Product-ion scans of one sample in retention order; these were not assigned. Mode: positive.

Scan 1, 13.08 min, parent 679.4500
329.196=579 | 537.483=905 | 538.492=869 | 539.503=651 | 556.535=561 | 635.448=1375 | 638.476=832 | 639.468=778 | 662.531=687 | 679.443=10000

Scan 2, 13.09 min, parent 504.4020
89.067=2136 | 147.067=2734 | 201.117=4187 | 300.273=2050 | 339.352=1965 | 423.211=2734 | 450.317=2820 | 463.354=2222 | 476.376=10000 | 504.402=3556

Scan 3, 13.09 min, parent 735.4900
184.068=274 | 255.163=421 | 307.165=287 | 341.324=234 | 455.335=254 | 458.423=267 | 677.437=227 | 696.252=187 | 699.922=214 | 735.500=10000

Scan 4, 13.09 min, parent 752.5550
152.107=2737 | 227.106=2588 | 252.199=10000 | 483.362=4434 | 496.332=5410 | 497.338=2212 | 564.458=3296 | 564.488=3428 | 565.457=3242 | 752.559=3711

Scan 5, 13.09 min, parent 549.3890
207.073=2954 | 238.191=2505 | 272.205=2595 | 307.173=2417 | 311.312=2417 | 372.231=3042 | 377.177=2685 | 419.323=3669 | 531.285=2775 | 549.391=10000

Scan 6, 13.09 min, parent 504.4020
86.104=3666 | 241.894=3832 | 281.064=3500 | 327.964=3832 | 341.273=3832 | 400.976=3832 | 415.052=3500 | 423.231=10000 | 447.215=4667 | 458.315=3832

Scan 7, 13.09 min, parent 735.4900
83.090=355 | 301.216=341 | 440.337=341 | 447.408=341 | 484.361=410 | 546.398=478 | 678.424=451 | 701.458=423 | 707.765=437 | 735.500=10000

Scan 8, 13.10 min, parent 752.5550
152.112=2947 | 252.193=7578 | 252.205=2028 | 483.357=1743 | 484.373=1530 | 496.326=10000 | 497.331=3987 | 564.457=3455 | 564.474=2639 | 583.480=1637

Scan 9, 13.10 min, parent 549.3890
179.032=6411 | 219.064=8976 | 250.214=8464 | 265.177=8976 | 267.264=6411 | 316.304=9750 | 352.399=7440 | 375.366=7182 | 467.303=7694 | 470.373=10000

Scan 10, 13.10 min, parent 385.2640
90.094=5642 | 109.102=4531 | 137.026=9361 | 137.970=4490 | 163.162=4233 | 205.204=10000 | 269.233=3976 | 276.179=6667 | 304.129=4361 | 359.240=4490

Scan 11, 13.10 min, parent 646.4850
85.061=4063 | 89.063=10000 | 262.254=3751 | 359.251=4533 | 405.273=3751 | 417.256=4376 | 418.221=4376 | 440.026=6721 | 587.386=5157 | 592.414=5629

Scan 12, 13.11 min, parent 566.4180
105.074=7166 | 310.320=4030 | 312.291=5972 | 318.072=4329 | 327.330=3882 | 349.249=4926 | 456.512=4030 | 516.131=10000 | 525.264=4030 | 549.524=4180

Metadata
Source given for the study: cover crops
Preparation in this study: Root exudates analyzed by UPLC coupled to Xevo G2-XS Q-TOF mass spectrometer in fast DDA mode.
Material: root exudate
Dataset: CoverCrop RootExudates LCMS/MS DDA
Tags: cover crops
